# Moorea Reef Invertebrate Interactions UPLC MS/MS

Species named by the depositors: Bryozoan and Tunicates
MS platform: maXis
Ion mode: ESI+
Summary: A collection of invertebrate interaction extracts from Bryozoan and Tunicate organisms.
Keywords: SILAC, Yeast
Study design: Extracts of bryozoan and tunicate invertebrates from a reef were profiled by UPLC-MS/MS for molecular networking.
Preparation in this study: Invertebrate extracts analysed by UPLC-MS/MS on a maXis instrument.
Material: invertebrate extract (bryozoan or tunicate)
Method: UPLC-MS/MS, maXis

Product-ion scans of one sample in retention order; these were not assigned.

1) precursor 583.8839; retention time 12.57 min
m/z,相対強度
311.293,100
226.971,87
158.965,71
226.951,68
513.325,47
175.959,46
242.929,44
197.136,40
283.273,38
193.088,38
237.180,36
544.714,36
121.103,34
265.268,34

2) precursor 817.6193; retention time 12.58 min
m/z,相対強度
184.073,100
817.620,50
362.929,36
813.681,29
815.602,25
136.110,20
279.095,20
458.904,20
704.559,20
270.987,19
366.892,19
815.761,19
236.024,19
747.117,19

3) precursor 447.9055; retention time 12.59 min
m/z,相対強度
178.986,100
180.986,58
233.076,54
181.076,50
287.093,49
260.024,48
242.051,43
399.234,39
419.711,39
430.351,39
243.918,38
261.025,37
389.318,37
403.330,37

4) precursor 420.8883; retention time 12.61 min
m/z,相対強度
158.965,100
419.271,59
226.940,43
241.086,42
419.228,40
247.174,38
165.047,37
216.923,36
220.080,35
300.327,35
215.002,34
375.329,33
418.379,32
251.111,32

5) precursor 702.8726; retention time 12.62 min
m/z,相対強度
226.951,100
362.925,32
430.915,12
294.938,10
158.966,7
498.902,5
227.952,4
700.620,4

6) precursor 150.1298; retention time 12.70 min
m/z,相対強度
134.095,100
135.108,48
120.081,45
106.068,34
133.078,27
118.068,26
122.079,22
107.074,17
121.072,16
118.143,7
136.098,5

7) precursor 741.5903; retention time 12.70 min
m/z,相対強度
226.952,100
741.584,74
430.908,59
739.446,51
739.828,51
294.935,51
672.621,44
226.979,41
375.248,41
739.585,40
337.230,38
164.006,37
366.915,37
158.961,35

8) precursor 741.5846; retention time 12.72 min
m/z,相対強度
741.578,100
226.949,74
184.073,70
158.963,68
739.701,58
362.927,50
738.635,50
466.232,46
228.964,42
164.005,41
314.280,41
389.255,38
221.115,37
664.766,37

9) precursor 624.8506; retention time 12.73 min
m/z,相対強度
226.950,100
622.620,83
216.920,63
352.900,53
158.961,44
102.093,44
338.861,43
362.924,40
622.438,38
563.384,37
216.952,36
217.096,36
312.302,35
262.155,34

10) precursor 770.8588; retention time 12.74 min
m/z,相対強度
226.953,100
362.926,60
430.915,43
294.941,12
768.582,10
432.921,9
517.422,8
363.935,8
498.894,7
710.520,7
440.328,7
420.894,6
137.103,6
566.898,6

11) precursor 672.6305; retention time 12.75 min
m/z,相対強度
226.952,100
672.624,45
362.930,38
364.953,24
181.130,23
642.414,23
477.292,21
393.292,21
669.572,20
201.890,19
265.956,19
335.072,19
364.926,19
158.964,18

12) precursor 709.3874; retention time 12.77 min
m/z,相対強度
556.508,100
707.467,74
362.944,54
672.383,52
164.011,51
197.148,47
679.411,45
706.135,45
174.937,44
255.207,44
423.219,44
554.409,44
215.131,42
393.221,42

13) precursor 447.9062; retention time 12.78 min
m/z,相対強度
235.124,100
158.961,75
445.266,65
445.235,58
178.983,48
107.967,42
259.024,42
166.099,40
387.276,39
335.210,37
174.931,35
445.359,34
244.901,32
386.263,31

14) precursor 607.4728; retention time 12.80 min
m/z,相対強度
226.957,100
329.243,83
153.051,81
174.939,81
587.487,81
321.229,76
537.331,76
231.085,74
311.289,74
576.394,72
271.046,69
312.327,69
351.223,69
315.216,67

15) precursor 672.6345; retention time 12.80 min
m/z,相対強度
226.951,100
672.625,77
158.956,41
669.619,37
664.130,35
249.161,34
388.910,33
216.973,32
158.973,31
328.939,31
361.242,31
579.152,31
334.169,29
501.465,29

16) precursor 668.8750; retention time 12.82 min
m/z,相対強度
226.954,100
158.968,35
363.923,28
430.909,24
666.630,22
186.132,21
362.923,21
397.035,18
666.382,18
341.298,16
151.074,16
498.913,15
203.260,15
277.170,15

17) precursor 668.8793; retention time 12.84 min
m/z,相対強度
430.913,100
226.951,56
666.643,51
158.964,47
362.927,42
634.871,41
498.896,37
379.243,31
642.928,26
566.883,25
534.513,24
367.274,24
312.312,23
463.197,23

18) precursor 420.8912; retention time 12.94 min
m/z,相対強度
226.950,100
419.277,80
418.239,62
218.916,56
158.963,49
255.057,49
419.213,49
205.081,48
287.081,46
418.745,46
293.134,43
407.222,43
217.073,42
216.922,41

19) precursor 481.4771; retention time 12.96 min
m/z,相対強度
240.229,100
242.244,66
212.204,39
198.190,36
292.200,36
214.213,34
213.268,30
451.469,27
291.147,27
343.055,27
351.188,26
268.256,24
328.171,24
411.181,22

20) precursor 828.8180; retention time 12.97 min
m/z,相対強度
226.949,100
770.466,23
488.868,22
352.894,20
270.978,18
825.667,18
430.914,17
135.005,17
638.893,16
432.913,15
824.629,15
761.406,14
423.377,14
713.535,14

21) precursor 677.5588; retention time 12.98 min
m/z,相対強度
677.553,100
226.951,66
520.510,54
542.491,34
645.420,30
606.512,27
341.014,25
135.009,22
162.038,21
362.920,21
501.485,21
539.176,21
675.428,21
349.268,20

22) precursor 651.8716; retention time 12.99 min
m/z,相対強度
226.949,100
407.282,28
362.923,24
145.104,23
465.240,20
158.961,20
200.009,19
402.835,19
649.430,19
140.953,18
311.294,18
518.997,18
228.958,17
305.166,17

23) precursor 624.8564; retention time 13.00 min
m/z,相対強度
622.614,100
226.952,90
216.924,86
298.914,41
226.883,39
339.341,39
158.965,37
240.084,36
312.319,36
475.880,36
621.425,34
282.290,32
379.874,32
89.106,31

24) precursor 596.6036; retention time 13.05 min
m/z,相対強度
226.953,100
158.961,44
362.917,31
311.290,27
195.058,27
284.896,24
326.307,22
341.369,22
259.908,21
464.279,19
396.247,18
158.986,18
312.316,18
340.363,18

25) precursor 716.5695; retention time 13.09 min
m/z,相対強度
325.271,100
558.526,56
226.953,43
339.281,42
242.930,39
362.929,37
243.945,35
340.341,34
574.526,30
216.928,28
184.072,28
251.238,28
191.180,27
664.471,27

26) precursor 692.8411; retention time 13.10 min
m/z,相対強度
226.949,100
640.463,37
162.027,32
216.921,32
430.901,24
352.894,22
362.930,21
294.938,20
538.603,20
109.104,20
230.939,19
158.961,18
377.327,18
632.154,18

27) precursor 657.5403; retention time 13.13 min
m/z,相対強度
518.493,100
500.480,75
226.951,56
519.492,36
158.960,33
520.500,31
140.047,26
262.253,25
501.483,20
502.482,16
122.944,16
265.190,15
657.534,14
383.289,13

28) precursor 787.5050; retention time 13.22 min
m/z,相対強度
719.505,100
720.519,57
184.073,49
242.924,22
484.829,21
331.849,15
310.921,15
660.674,15
158.967,14
353.264,14
577.550,14
620.865,14
734.582,13
226.950,13

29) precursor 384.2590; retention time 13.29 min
m/z,相対強度
214.917,100
264.270,99
250.935,91
310.150,68
361.888,64
200.006,63
328.196,63
91.050,57
227.963,56
225.958,55
324.334,54
379.211,53
327.199,50
328.892,50

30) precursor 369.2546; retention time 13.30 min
m/z,相対強度
262.255,100
177.990,98
250.938,93
324.327,76
308.919,72
293.020,65
324.864,62
214.912,61
131.848,60
301.214,59
154.118,58
196.000,58
265.867,57
336.029,57
